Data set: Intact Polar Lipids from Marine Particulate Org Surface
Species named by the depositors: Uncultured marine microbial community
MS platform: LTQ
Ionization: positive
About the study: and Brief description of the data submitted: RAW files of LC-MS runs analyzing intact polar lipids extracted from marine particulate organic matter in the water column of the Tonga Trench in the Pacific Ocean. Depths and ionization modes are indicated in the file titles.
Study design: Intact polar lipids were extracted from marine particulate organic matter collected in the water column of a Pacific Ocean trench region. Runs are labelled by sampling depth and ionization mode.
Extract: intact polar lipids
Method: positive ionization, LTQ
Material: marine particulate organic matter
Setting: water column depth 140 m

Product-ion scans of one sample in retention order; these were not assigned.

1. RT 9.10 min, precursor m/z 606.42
255.2096, 3462
259.0024, 2024
276.2420, 1659
309.3022, 1587
329.2849, 1604
331.0976, 6381
332.2516, 3122
333.2372, 3130
334.3002, 2131
497.4242, 2118
513.4878, 6601
514.3674, 4836
515.4387, 1861
532.5432, 2942
578.5908, 1551
587.4877, 5707
588.6358, 9999
589.6678, 2392

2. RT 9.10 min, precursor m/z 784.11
239.2172, 1020
255.1566, 412
257.1895, 976
329.2540, 421
331.2159, 7607
333.2591, 640
393.3602, 1366
495.3296, 441
513.3693, 1050
587.3728, 1744
605.3817, 9999
697.6118, 506
731.4835, 401
749.3658, 2622
765.4305, 1771
766.5002, 1479
767.4788, 586

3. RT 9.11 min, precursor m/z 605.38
171.0639, 1822
199.1261, 1671
239.2142, 4541
241.0081, 1656
253.1255, 2473
257.1681, 4521
291.1704, 1587
313.2570, 1723
331.1987, 5781
333.3189, 2593
345.2640, 1633
367.0524, 2058
467.3484, 1997
489.4042, 1592
495.3503, 4770
513.4391, 7460
531.3243, 3383
587.4426, 9999

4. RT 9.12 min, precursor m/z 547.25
501.2674, 1598
502.2279, 723
503.2675, 407
519.2657, 3374
520.2907, 1172
528.1795, 2534
529.2109, 9999
530.2458, 3557

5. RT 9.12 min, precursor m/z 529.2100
456.3048, 528
457.2498, 1369
458.1935, 435
472.2644, 660
473.2144, 838
484.2906, 588
485.2580, 2247
486.1490, 3132
487.2109, 1089
499.2162, 699
500.2086, 2885
501.1966, 9999
502.1922, 3652
513.1941, 845
514.2534, 4045
515.2559, 1302

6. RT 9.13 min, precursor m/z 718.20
285.1690, 9999
286.2567, 1170
309.2283, 770
310.3329, 827
311.2177, 7040
507.0492, 551
520.3734, 1138
521.5071, 3042
537.1920, 525
538.1137, 1383
539.1472, 7934
631.5491, 1261
682.5823, 662
683.5061, 461
699.1965, 1406
700.4031, 2204

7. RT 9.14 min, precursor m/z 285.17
78.9539, 480
81.0393, 2390
85.1103, 1159
95.0065, 8070
95.9056, 516
97.1211, 2365
109.0647, 5668
111.1322, 1236
123.0491, 4770
137.1126, 1836
193.2325, 2463
194.2209, 434
211.2239, 3506
229.1788, 9999
230.1917, 2600
270.9157, 507

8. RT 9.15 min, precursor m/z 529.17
456.2981, 796
457.2257, 1618
467.1912, 1081
470.2011, 2739
471.2149, 1315
472.2520, 948
473.2074, 5903
474.2809, 1919
483.2462, 3130
484.3267, 1976
485.2762, 9999
486.2779, 2734
487.1794, 1736
488.2936, 626
500.3008, 1454
501.2263, 5478
502.2018, 1769
511.2177, 564

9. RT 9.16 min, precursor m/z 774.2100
313.2512, 2261
339.3412, 1196
371.3381, 1248
409.1736, 1242
427.2262, 1238
469.2651, 1579
561.2788, 1506
576.4478, 1437
579.3361, 6132
594.4748, 1382
597.4374, 1703
621.3764, 1534
639.3843, 6347
657.4214, 2088
681.2496, 2534
695.3550, 2668
737.3177, 3662
755.3386, 9999

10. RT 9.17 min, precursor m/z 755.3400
264.9938, 737
297.1344, 743
301.1464, 911
399.3342, 1271
441.1594, 980
445.5159, 714
463.0054, 680
487.3754, 934
523.4144, 1276
561.4672, 2612
579.3688, 3596
621.2827, 1601
639.3655, 5390
642.7341, 827
663.5190, 1373
695.3235, 1518
737.4606, 9999
738.4775, 891

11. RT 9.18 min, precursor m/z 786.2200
239.1190, 992
257.1656, 1308
331.1443, 7323
332.1847, 4748
333.2845, 2197
394.3270, 931
587.3951, 868
588.4326, 1539
605.3829, 5414
606.3405, 9999
607.4554, 2236
697.5245, 3327
698.5649, 1492
749.3050, 1511
750.3726, 3488
766.5732, 878
767.3107, 1656
768.1581, 969

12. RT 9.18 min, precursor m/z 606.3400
169.0422, 1575
241.1507, 2717
257.1735, 3986
258.0852, 1590
331.1648, 3435
332.3611, 1672
335.2710, 2199
372.2313, 2968
418.2003, 2529
471.2113, 2259
496.4991, 2357
513.4344, 2907
514.3511, 8139
515.3033, 1634
532.4328, 2307
578.3430, 3398
587.4843, 5161
588.5097, 9999

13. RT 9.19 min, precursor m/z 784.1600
331.1395, 6977
377.3489, 1030
393.3173, 9999
394.3495, 1859
411.2501, 2108
441.5023, 953
497.4173, 973
509.4767, 1301
523.4826, 1319
537.5469, 936
587.4882, 1236
605.3703, 8881
651.4042, 2178
697.4988, 9423
749.3654, 3112
764.7873, 1817
765.5430, 6860
766.5302, 3833

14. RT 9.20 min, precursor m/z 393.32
145.0946, 682
148.9316, 668
171.0021, 695
173.0952, 4699
175.1318, 5766
176.1567, 800
187.1297, 9999
188.1393, 611
189.1277, 726
201.1380, 2192
213.0626, 850
225.2555, 691
263.0915, 702
267.2411, 1371
269.2726, 1700
297.3061, 660
309.3782, 1750
336.1635, 627

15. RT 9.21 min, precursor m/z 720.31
285.2114, 6601
286.2947, 3703
311.2405, 3737
312.1938, 3091
313.2804, 2175
521.5449, 656
522.4846, 2494
523.4243, 2517
538.5198, 505
539.2218, 2849
540.2819, 9999
701.4492, 1192
702.3724, 792

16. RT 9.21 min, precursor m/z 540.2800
211.0468, 1060
211.9220, 409
219.2425, 420
229.2140, 581
230.2134, 859
237.1055, 829
285.1277, 5405
286.1783, 4152
311.2176, 7958
312.2733, 6352
521.4228, 1059
522.5138, 9999

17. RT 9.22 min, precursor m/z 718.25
285.1643, 9999
286.2312, 1504
309.2026, 873
310.2575, 755
311.2405, 5678
520.3687, 1041
521.4567, 3010
537.6218, 1605
538.9909, 8285
682.4232, 452
699.1362, 595
700.1214, 427
700.8776, 927

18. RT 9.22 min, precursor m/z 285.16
80.9981, 2700
83.0362, 1068
85.0011, 1218
89.0798, 872
95.0098, 7485
96.0914, 923
97.0710, 1443
109.0697, 4174
110.9276, 2263
123.0506, 3606
137.1374, 1695
151.1302, 768
193.1592, 552
209.2410, 687
211.0300, 3115
229.2065, 9999
230.1224, 1290

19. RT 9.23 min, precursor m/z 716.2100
285.2405, 9999
309.3165, 6821
507.1150, 1017
518.3215, 1341
519.4785, 3269
535.2303, 1339
536.3593, 4794
537.2416, 6855
573.3824, 1101
575.5516, 988
629.6017, 3794
671.4857, 1039
681.4574, 1349
683.2017, 1105
684.2303, 1125
697.2618, 4357
698.3819, 3083
699.3502, 5278

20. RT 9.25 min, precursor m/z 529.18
456.2694, 687
457.2881, 1579
467.2446, 1184
470.2585, 2400
471.2682, 1300
472.3489, 1212
473.2464, 5746
474.2354, 1871
483.2333, 3261
484.2054, 1521
485.2672, 9999
486.2445, 2763
487.2231, 2306
488.2933, 571
500.3025, 1423
501.2331, 5766
502.2479, 1753
511.1729, 558

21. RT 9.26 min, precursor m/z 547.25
474.2859, 541
475.3128, 606
501.2081, 3454
502.2718, 1560
503.2908, 439
519.2219, 8398
520.2218, 2898
528.2311, 2510
529.2237, 9999
530.2026, 3437

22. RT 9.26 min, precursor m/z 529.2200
456.2396, 503
457.3142, 1129
458.2943, 510
472.2242, 809
473.2859, 632
484.2524, 489
485.2288, 2485
486.2393, 3147
487.2417, 714
499.2036, 616
500.2059, 2903
501.2326, 9999
502.2574, 3325
511.3356, 432
513.1791, 1132
514.1556, 3852
515.2940, 1180

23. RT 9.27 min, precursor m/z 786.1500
239.2284, 1277
257.1234, 1460
331.1383, 7875
332.2462, 3886
333.2492, 3806
394.3183, 1355
587.3511, 965
588.4195, 1433
605.3908, 5917
606.4100, 9999
607.3796, 6230
697.5084, 4211
698.5847, 1132
749.3332, 2210
750.3917, 3073
751.4304, 1695
766.5228, 1533
767.5577, 2190

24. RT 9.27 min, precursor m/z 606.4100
213.1373, 2138
239.2141, 1841
241.0962, 3039
257.1400, 5312
331.0316, 4367
332.2531, 1880
333.3569, 2143
337.3193, 1693
374.9382, 1909
430.3417, 2004
431.4543, 2837
494.3134, 1902
513.4154, 5019
514.4408, 9999
531.4041, 2571
587.4455, 8778
588.3550, 6899
589.4087, 6088

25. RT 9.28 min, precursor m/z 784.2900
239.2243, 950
257.1004, 1045
331.2707, 8603
333.2677, 970
377.3237, 941
393.2952, 8095
394.3790, 1561
411.2304, 1150
513.4205, 1005
523.3485, 687
587.4131, 2284
604.8301, 1449
605.4522, 9999
697.6169, 4492
749.3570, 2883
765.3444, 3066
766.3761, 2842
767.5245, 871

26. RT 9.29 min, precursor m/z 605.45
237.1289, 3005
239.1932, 3444
241.1784, 1979
255.1503, 1865
257.1450, 3261
261.1682, 1849
329.3018, 1869
331.1890, 4609
333.3291, 2164
347.2883, 2165
349.2118, 2739
375.3444, 2114
417.2740, 2270
495.1656, 4294
513.3533, 9999
549.4717, 2539
577.3825, 3398
587.4083, 9389

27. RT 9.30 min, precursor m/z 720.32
285.2035, 7543
286.2829, 4899
311.2070, 4668
312.3181, 4077
313.3362, 1887
521.4261, 804
522.4573, 3139
523.4421, 2812
538.9185, 2434
539.5648, 2954
540.1734, 9999
541.1108, 911
684.4289, 619
701.7689, 1931

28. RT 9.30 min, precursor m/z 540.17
229.2289, 1283
230.2680, 1333
237.2247, 557
255.3015, 770
285.1140, 6039
286.1826, 4467
311.2883, 6630
312.3058, 6142
521.4498, 3361
522.4747, 9999

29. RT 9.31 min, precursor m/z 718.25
285.1957, 9999
286.2161, 1775
309.1774, 699
310.2440, 568
311.2695, 6508
520.5240, 1127
521.4493, 2715
537.9791, 3103
539.1238, 7475
683.4592, 444
699.4536, 415
700.3810, 919
701.1569, 526

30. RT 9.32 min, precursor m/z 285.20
78.9138, 561
80.9781, 2688
83.0192, 981
88.9764, 632
95.0499, 4558
96.0902, 643
97.0956, 756
98.9467, 476
103.0514, 1144
109.0193, 4870
111.1105, 1968
123.0440, 4653
136.9517, 1733
145.1153, 508
211.0175, 3518
212.1283, 693
229.1226, 9999
230.1828, 1245

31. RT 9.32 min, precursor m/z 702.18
371.2301, 5537
506.7588, 1488
539.8022, 1882
544.3971, 1946
550.1447, 1330
573.3162, 2795
613.4659, 1305
614.3922, 1846
641.4239, 4314
642.3056, 2412
651.3632, 3029
669.2794, 5263
670.2667, 1725
671.2820, 1721
682.6556, 4663
683.4504, 9999
684.3706, 5580
685.3571, 2995

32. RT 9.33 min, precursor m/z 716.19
273.0979, 622
283.2221, 549
285.1877, 9999
309.2282, 3982
311.3403, 682
518.4170, 485
519.4500, 3239
536.2148, 729
537.1104, 6279
628.9828, 470
629.7030, 950
671.7289, 536
681.4316, 1258
683.2510, 790
688.2342, 413
697.2280, 1211
698.0797, 1688
699.1638, 2495

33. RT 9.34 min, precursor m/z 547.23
474.2322, 728
475.2558, 589
501.2330, 4145
502.2298, 1595
503.2026, 470
519.1906, 9999
520.2420, 3567
528.2237, 1889
529.2202, 7133
530.2655, 2749

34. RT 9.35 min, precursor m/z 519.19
419.2446, 429
475.2267, 9999
476.2463, 3564
491.1970, 418
501.1674, 3591
502.3006, 1190

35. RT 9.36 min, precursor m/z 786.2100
331.1460, 9999
332.2422, 4738
333.2390, 5532
377.3378, 1721
393.3027, 1935
394.2808, 2553
588.4037, 1682
604.8819, 1478
605.6418, 7948
606.4689, 8944
607.3837, 6889
697.5154, 3064
749.2638, 2002
750.3870, 2573
751.3714, 2162
766.4916, 1753
767.4023, 3012
768.4364, 1837

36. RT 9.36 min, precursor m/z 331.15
117.1469, 3037
128.9906, 5751
133.1222, 3391
140.9737, 2883
145.1753, 4965
161.0471, 2219
169.1610, 5493
171.1657, 3056
172.9025, 5014
175.1653, 3889
183.0250, 3923
187.0981, 3691
196.8096, 2903
215.2155, 4724
229.2099, 2116
239.2491, 9999
240.2361, 2910
257.0595, 9218

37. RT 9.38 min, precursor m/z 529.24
456.2557, 727
457.2520, 1638
467.1599, 1008
470.2209, 2395
471.2430, 1211
472.3355, 1212
473.2172, 5854
474.2397, 2187
483.2039, 2820
484.3671, 1706
485.2503, 9999
486.2293, 2817
487.1748, 2196
488.2463, 647
500.2316, 1221
501.1862, 5717
502.2088, 1946
511.1517, 620

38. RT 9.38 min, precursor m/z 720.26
285.1660, 5849
286.1938, 3816
311.1835, 3593
312.2415, 3091
313.2744, 535
521.5023, 659
522.4554, 2319
523.5559, 525
538.9328, 2544
540.0206, 9999
684.4135, 438
701.7786, 1131

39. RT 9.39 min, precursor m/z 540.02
211.1947, 453
212.0594, 433
229.2564, 1315
230.1770, 495
238.2298, 425
285.1856, 6147
286.3138, 3274
311.2012, 7070
312.2349, 3698
521.4429, 2817
522.3966, 9999

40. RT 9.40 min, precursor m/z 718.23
285.1945, 9999
286.2802, 1559
309.2108, 1033
310.3608, 1036
311.2098, 4768
520.3967, 1023
521.3935, 2634
536.8456, 851
537.4571, 426
538.2579, 3152
539.1487, 5082
682.4288, 432
699.4792, 450
700.1112, 436
700.9035, 842

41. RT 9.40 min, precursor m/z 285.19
79.0562, 615
81.0331, 4309
83.0765, 743
89.0259, 1009
95.0860, 8647
96.1104, 914
97.0735, 2032
102.9700, 1330
109.0680, 4846
111.0941, 1813
117.0403, 610
123.1083, 3296
136.9904, 2778
151.0819, 1231
211.0531, 3994
212.1947, 667
229.1712, 9999
230.1876, 2842

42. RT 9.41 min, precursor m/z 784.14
257.2039, 560
331.1669, 3105
377.2399, 1338
393.2777, 9999
394.3878, 2012
411.2275, 1531
509.5417, 469
587.3646, 735
604.4976, 488
605.4266, 3767
651.2984, 769
697.5383, 1415
747.5491, 472
749.4880, 1302
764.4931, 677
765.4684, 4050
766.3640, 1570
767.2482, 762

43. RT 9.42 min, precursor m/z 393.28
145.0142, 539
158.0544, 536
171.0501, 736
173.0306, 4946
175.1669, 4936
187.0608, 9999
188.0363, 791
189.0821, 482
199.0893, 496
201.1666, 735
213.2030, 718
215.2113, 951
227.1295, 608
267.1759, 1019
269.2664, 1500
309.1268, 440

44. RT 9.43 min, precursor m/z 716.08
273.1003, 539
283.1604, 650
285.2165, 9999
309.2979, 4292
311.3054, 697
507.1845, 668
518.4108, 929
519.4769, 2929
521.1651, 460
536.4824, 997
537.3171, 4362
629.5926, 740
681.5211, 834
683.2460, 503
696.7112, 888
697.6028, 768
698.4941, 1921
699.4244, 1800

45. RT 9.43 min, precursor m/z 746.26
285.1473, 7909
286.2533, 2607
311.2941, 6860
312.2546, 2098
339.3022, 5185
548.6206, 4641
549.5698, 6005
565.8729, 6201
566.5090, 4096
567.3358, 9682
579.3951, 2793
639.3533, 4257
656.8814, 2719
667.2640, 1948
709.3555, 2383
710.3284, 1964
727.3130, 9999
728.2399, 4348

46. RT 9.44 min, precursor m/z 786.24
239.1561, 1144
257.1106, 1167
331.1642, 6547
332.2646, 3303
333.2731, 1806
377.2968, 2301
393.2576, 2563
394.2843, 3361
588.4340, 1532
605.5073, 4694
606.4070, 9999
607.3839, 1946
697.5076, 4296
698.5692, 2215
749.3730, 1618
750.2934, 3720
767.3544, 2961
768.3235, 1197

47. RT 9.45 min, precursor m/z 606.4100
237.2618, 2190
257.2959, 3757
267.1211, 2386
305.3116, 2192
331.2068, 8173
332.3034, 3418
333.1851, 3398
351.2317, 2851
361.1567, 2337
417.3519, 3100
497.5649, 2209
514.3394, 9999
515.4011, 5004
531.4684, 2981
533.3920, 3291
587.3704, 9247
588.4842, 4787
589.4976, 2986

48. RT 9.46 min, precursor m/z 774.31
313.3255, 3750
339.2730, 2164
340.3441, 1421
371.2084, 1701
561.3721, 1523
576.4826, 2651
579.2813, 7397
594.3007, 4250
595.3780, 1860
597.3354, 1965
621.3863, 1439
639.3007, 5644
657.3001, 1952
681.3146, 2651
695.3056, 2871
737.3763, 2905
755.3051, 9999
756.4476, 1737

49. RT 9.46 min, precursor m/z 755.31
225.2823, 1420
316.2314, 1197
415.2726, 1706
465.1236, 1141
469.2307, 1199
481.4279, 1589
487.3308, 1418
543.4160, 1728
561.3730, 3576
579.3636, 4475
621.3711, 1449
639.3139, 5200
663.4377, 2365
677.4657, 1503
695.5325, 4353
711.5054, 1256
737.5468, 9999
738.4784, 1363

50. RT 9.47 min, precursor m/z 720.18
285.2265, 7504
286.3009, 4189
311.2009, 4287
312.2789, 3239
521.4278, 1124
522.4348, 3034
538.4753, 1266
539.1309, 4040
540.0550, 9999
684.4384, 486
700.5380, 876
701.5856, 1267

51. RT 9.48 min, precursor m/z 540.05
211.1458, 1054
237.1751, 521
285.2144, 9999
286.2297, 2245
311.2462, 9120
312.3347, 3952
521.6288, 4453
522.4776, 6708

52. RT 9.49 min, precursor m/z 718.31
285.2234, 9999
286.2200, 1383
309.2107, 709
310.3753, 895
311.2020, 5771
520.6046, 950
521.4355, 2561
537.1682, 720
537.9133, 843
539.0147, 8739
700.4017, 867

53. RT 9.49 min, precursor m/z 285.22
81.0642, 3232
83.0452, 878
85.0451, 1019
88.9083, 692
94.9472, 6078
97.0214, 2112
98.9088, 526
103.1250, 1133
109.0328, 4807
111.1519, 1201
123.0354, 3706
124.0087, 515
137.0836, 2456
151.1292, 428
211.0857, 4855
229.2291, 9999

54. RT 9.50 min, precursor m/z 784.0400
331.2261, 1069
377.2141, 954
393.2696, 9999
394.3525, 1094
411.2906, 914
509.3171, 695
523.4489, 436
537.5251, 508
603.5150, 528
605.5079, 604
621.1163, 474
651.4017, 785
697.5855, 785
747.2945, 519
764.8749, 1517
765.5245, 2680
766.3620, 1229
767.3785, 563

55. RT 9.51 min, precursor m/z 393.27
145.1330, 858
171.0409, 658
173.1067, 3918
175.0895, 6777
187.0889, 9999
201.1260, 789
213.0556, 954
225.1321, 496
227.1417, 1362
267.1825, 1383
269.2475, 2773

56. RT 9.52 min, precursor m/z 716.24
283.1556, 732
285.1581, 9999
309.1889, 4716
507.1123, 817
517.3811, 505
518.4639, 1232
519.4382, 3449
536.6197, 2322
537.4594, 2925
629.7648, 526
655.1298, 830
671.9286, 452
681.0554, 1004
683.1927, 1044
687.0228, 519
697.4992, 1572
698.4501, 1484
699.3792, 2180

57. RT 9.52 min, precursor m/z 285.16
79.1098, 762
81.0522, 4260
85.1075, 696
89.0244, 2002
95.0501, 2807
97.0930, 2844
102.9921, 2408
109.0119, 3776
110.9004, 1120
123.0562, 2873
125.1462, 1598
139.1729, 654
150.9169, 1036
172.9718, 990
201.2090, 770
211.1183, 3803
229.1658, 9999
265.9876, 619

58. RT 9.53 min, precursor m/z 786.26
257.1710, 1550
331.0944, 7504
332.1779, 3606
333.3179, 7612
377.3085, 1858
393.2797, 1465
394.3163, 2612
588.4097, 1708
589.4152, 1589
605.5644, 4372
606.4603, 8402
607.4824, 9999
697.4348, 1566
750.3775, 3210
751.3542, 3288
755.0816, 1553
767.5526, 3008
768.3422, 1742

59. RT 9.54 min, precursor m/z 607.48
213.1727, 2939
239.1053, 1793
241.0145, 2759
255.1770, 3557
257.2046, 2261
259.1211, 1825
313.3511, 1799
331.2352, 2042
333.2724, 4931
334.1968, 2041
490.4066, 1852
510.4039, 1999
512.5520, 2023
514.4270, 6742
515.4417, 4677
532.5137, 4536
588.3707, 9999
589.5408, 2066

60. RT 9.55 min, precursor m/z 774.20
313.3504, 2649
314.3322, 2070
338.2856, 1174
339.3138, 1855
409.2698, 1158
469.3710, 1466
576.5566, 1855
579.3737, 5864
593.3472, 1564
594.2653, 2888
597.3199, 1483
639.3502, 3479
657.2745, 1289
681.3681, 2329
695.4127, 2425
737.3691, 2895
755.3770, 9999
756.4737, 1213

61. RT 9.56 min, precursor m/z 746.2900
285.2047, 2467
286.2642, 1549
311.3625, 1878
469.3569, 1115
548.4411, 1877
549.3533, 1175
564.9480, 1803
566.0387, 5366
579.2993, 2281
639.4254, 2391
656.4638, 1549
657.4353, 1299
684.8229, 1012
711.2695, 1131
713.1448, 1338
726.7842, 1299
727.3865, 9999
728.3950, 5610

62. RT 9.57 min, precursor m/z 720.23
285.1908, 7446
286.1733, 4902
311.2593, 5117
312.2908, 3725
521.4666, 1128
522.4535, 2868
538.1843, 486
539.1216, 4697
540.0932, 9999
684.3974, 532
701.3185, 1494
702.0961, 629

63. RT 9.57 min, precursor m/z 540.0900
211.0967, 973
219.2439, 923
229.2304, 959
255.0729, 512
285.2159, 9315
286.2381, 2583
311.2128, 9999
312.2974, 3506
521.4363, 6659
522.4586, 7607

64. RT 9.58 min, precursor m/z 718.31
285.1915, 9999
286.2117, 1039
309.2226, 628
311.2034, 5556
520.4249, 672
521.4542, 2951
537.0098, 618
538.9739, 9530
683.4903, 419
699.6398, 475
700.6652, 1049

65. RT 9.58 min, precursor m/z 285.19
81.0266, 2392
83.0399, 723
85.0811, 432
88.9035, 506
95.0107, 5419
97.0497, 1758
103.0860, 1209
109.0002, 4809
111.1314, 1344
123.0504, 4260
137.1513, 2054
149.1071, 480
193.0982, 1324
211.1150, 2710
229.2103, 9999
230.2406, 772

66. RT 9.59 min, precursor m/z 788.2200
305.2721, 920
331.2784, 1514
332.3353, 1254
333.2171, 6142
334.2457, 3591
335.2680, 832
516.4745, 970
589.4545, 732
590.4614, 1743
607.3747, 4990
608.3768, 9999
727.2094, 956
751.3227, 1681
752.4040, 2732
755.1109, 2199
756.1690, 1276
769.3726, 1577
770.2860, 1438

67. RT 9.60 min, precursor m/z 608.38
241.1848, 3647
257.1575, 2658
258.1169, 2683
333.2590, 9999
334.2725, 5751
335.2917, 3425
353.3278, 3042
359.2811, 2700
454.7562, 3003
498.4392, 3100
506.3730, 2717
515.4678, 4421
516.5124, 9159
534.7723, 5371
566.5875, 3430
589.5522, 9540
590.4898, 8324
591.5855, 5043

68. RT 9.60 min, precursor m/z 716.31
283.2944, 915
285.1398, 9999
309.2568, 4785
310.2336, 442
311.1861, 410
517.5826, 525
518.3796, 2253
519.4574, 3784
535.6895, 1406
536.4197, 4116
537.3321, 3996
655.3684, 612
680.4503, 743
681.4123, 1236
683.3182, 980
697.3721, 1882
698.4797, 2103
699.2719, 1171

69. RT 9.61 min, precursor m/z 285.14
80.9106, 1306
83.0078, 622
94.9726, 5908
97.0410, 1717
98.0638, 1684
102.9504, 1200
109.1075, 3396
111.0828, 2517
117.1302, 619
123.0413, 1304
136.9503, 1054
192.2325, 1157
193.0903, 2253
210.9939, 3816
229.2813, 9999

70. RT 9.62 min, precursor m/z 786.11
257.2143, 1673
331.1672, 9999
332.1897, 2666
333.1935, 7421
377.3142, 1893
394.3500, 2883
587.3774, 1393
589.3807, 1658
605.3939, 7514
606.4072, 8168
607.4705, 7968
749.3681, 2184
750.3323, 3134
751.2917, 3054
755.1301, 1618
766.6251, 2355
767.5751, 4611
768.6924, 1355

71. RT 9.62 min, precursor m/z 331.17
117.0404, 997
129.0128, 962
131.1132, 2756
133.1485, 1431
145.1360, 2639
155.0419, 1357
159.1147, 2058
161.0454, 2145
163.0999, 1112
170.9748, 1262
173.1075, 1444
175.1725, 1310
183.0171, 1243
197.1518, 912
211.1859, 1352
239.1854, 9999
257.2112, 2844
258.2183, 1265

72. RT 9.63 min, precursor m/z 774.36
311.2787, 612
312.3887, 756
313.2622, 9999
314.2964, 757
339.2868, 7870
576.4964, 1650
577.5606, 3884
579.3542, 2076
594.3174, 2142
595.1895, 7572
597.3339, 1055
639.3063, 1952
681.3079, 842
695.3519, 959
737.3346, 865
738.4232, 657
755.3503, 3740
756.5576, 2469

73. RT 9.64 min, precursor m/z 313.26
96.9598, 583
109.1482, 2949
123.0779, 2029
136.1658, 1326
145.0463, 648
151.0593, 618
158.8649, 466
160.1829, 969
179.1133, 435
214.9780, 1095
238.9412, 2148
257.2386, 9999
257.9720, 2058
299.1328, 446

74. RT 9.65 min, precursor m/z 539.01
211.1522, 1065
229.2016, 1132
281.0863, 810
283.1229, 1307
285.2401, 6010
286.2709, 879
309.3321, 2229
310.3323, 1094
311.2629, 5185
325.1956, 827
445.3799, 1904
479.2527, 1139
480.2833, 1307
493.3389, 1084
504.9040, 843
519.3973, 8910
520.6674, 9999
521.5516, 5205
